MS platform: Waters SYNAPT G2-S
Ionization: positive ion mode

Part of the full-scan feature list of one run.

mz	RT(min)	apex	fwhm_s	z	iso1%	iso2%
408.899	0.88	3.3e2	5	-	-	-
218.978	0.90	1.1e3	38	-	-	-
392.878	0.90	7.0e2	48	-	-	-
277.913	0.90	6.4e2	9	-	-	-
357.878	0.90	5.8e2	6	-	-	-
178.923	0.90	5.5e2	10	-	-	-
242.907	0.90	5.1e2	16	-	-	-
385.886	0.90	5.0e2	6	-	-	-
212.976	0.90	5.0e2	13	-	-	-
252.973	0.90	4.9e2	8	-	-	-
287.990	0.90	4.2e2	25	-	-	-
220.940	0.90	3.9e2	6	-	-	-
421.847	0.90	3.0e2	12	-	-	-
363.862	0.92	6.9e2	25	-	-	-
382.870	0.92	4.2e2	12	-	-	-
314.894	0.92	4.1e2	6	-	-	-
442.868	0.92	3.9e2	19	-	-	-
192.140	0.92	3.8e2	14	-	-	-
275.935	0.92	3.7e2	14	-	-	-
378.846	0.92	3.5e2	10	-	-	-
347.956	0.92	2.9e2	9	-	-	-
237.935	0.93	5.9e2	22	-	-	-
438.856	0.93	5.3e2	5	-	-	-
398.913	0.93	4.7e2	18	-	-	-
436.809	0.93	4.4e2	15	-	-	-
257.967	0.93	3.2e2	12	-	-	-
246.938	0.95	1.2e3	12	-	-	-
234.948	0.95	8.2e2	31	-	-	-
278.915	0.95	7.9e2	18	-	-	-
182.985	0.95	5.0e2	23	-	-	-
219.927	0.95	4.8e2	13	-	-	-
172.992	0.95	4.0e2	10	-	-	-
256.897	0.95	3.3e2	7	-	-	-
370.903	0.97	1.0e3	37	-	-	-
180.982	0.97	7.5e2	18	-	-	-
360.908	0.97	5.2e2	7	-	-	-
186.961	0.97	4.2e2	16	-	-	-
195.062	0.97	3.8e2	18	-	-	-
431.839	0.97	3.5e2	8	-	-	-
218.975	0.99	9.1e2	9	-	-	-
452.850	0.99	5.2e2	22	-	-	-
191.992	0.99	4.9e2	14	-	-	-
206.007	0.99	3.3e2	18	-	-	-
228.932	0.99	2.7e2	10	-	-	-
168.952	1.00	1.1e3	44	-	-	-
324.884	1.00	1.0e3	26	-	-	-
144.029	1.00	8.3e2	59	-	-	-
248.915	1.00	7.8e2	22	-	-	-
114.984	1.00	6.6e2	21	-	-	-
328.953	1.00	5.0e2	17	-	-	-
260.888	1.00	4.5e2	7	-	-	-
206.956	1.00	3.9e2	13	-	-	-
205.917	1.00	3.8e2	12	-	-	-
222.150	1.00	3.5e2	12	-	-	-
265.011	1.00	3.4e2	13	-	-	-
248.865	1.00	3.2e2	31	-	-	-
193.028	1.02	8.3e2	44	-	-	-
111.969	1.02	6.8e2	6	-	-	-
114.965	1.02	6.1e2	17	-	-	-
352.884	1.02	5.2e2	8	-	-	-
155.003	1.02	5.0e2	7	-	-	-
169.011	1.02	5.0e2	17	-	-	-
210.044	1.02	4.0e2	16	-	-	-
384.857	1.02	3.8e2	21	-	-	-
414.852	1.05	1.0e3	31	-	-	-
364.880	1.05	1.0e3	10	-	-	-
353.007	1.05	4.7e2	40	-	-	-
400.900	1.05	4.2e2	11	-	-	-
467.816	1.05	4.2e2	6	-	-	-
407.890	1.05	3.9e2	10	-	-	-
201.866	1.05	2.4e2	9	-	-	-
395.881	1.07	6.9e2	8	-	-	-
192.941	1.07	6.5e2	32	-	-	-
359.887	1.07	4.8e2	15	-	-	-
396.867	1.07	4.2e2	14	-	-	-
300.901	1.07	3.9e2	9	-	-	-
210.992	1.08	6.7e2	16	-	-	-
368.887	1.08	6.7e2	10	-	-	-
358.929	1.08	3.9e2	13	-	-	-
408.965	1.08	2.9e2	12	-	-	-
338.886	1.10	5.6e2	15	-	-	-
412.858	1.10	5.0e2	8	-	-	-
179.064	1.10	4.0e2	34	-	-	-
258.928	1.10	3.4e2	8	-	-	-
356.885	1.10	3.3e2	20	-	-	-
412.987	1.10	3.1e2	6	-	-	-
121.015	1.12	1.0e3	27	-	-	-
111.975	1.12	5.8e2	8	-	-	-
100.957	1.12	5.3e2	11	-	-	-
256.895	1.12	5.2e2	15	-	-	-
209.983	1.12	5.2e2	21	-	-	-
114.967	1.12	4.6e2	11	-	-	-
218.978	1.13	1.0e3	17	-	-	-
279.002	1.13	6.6e2	10	-	-	-
286.893	1.13	5.8e2	12	-	-	-
159.007	1.13	5.6e2	47	-	-	-
311.883	1.13	5.6e2	24	-	-	-
278.915	1.13	5.2e2	5	-	-	-
194.007	1.13	4.2e2	13	-	-	-
136.077	1.13	3.4e2	9	-	-	-
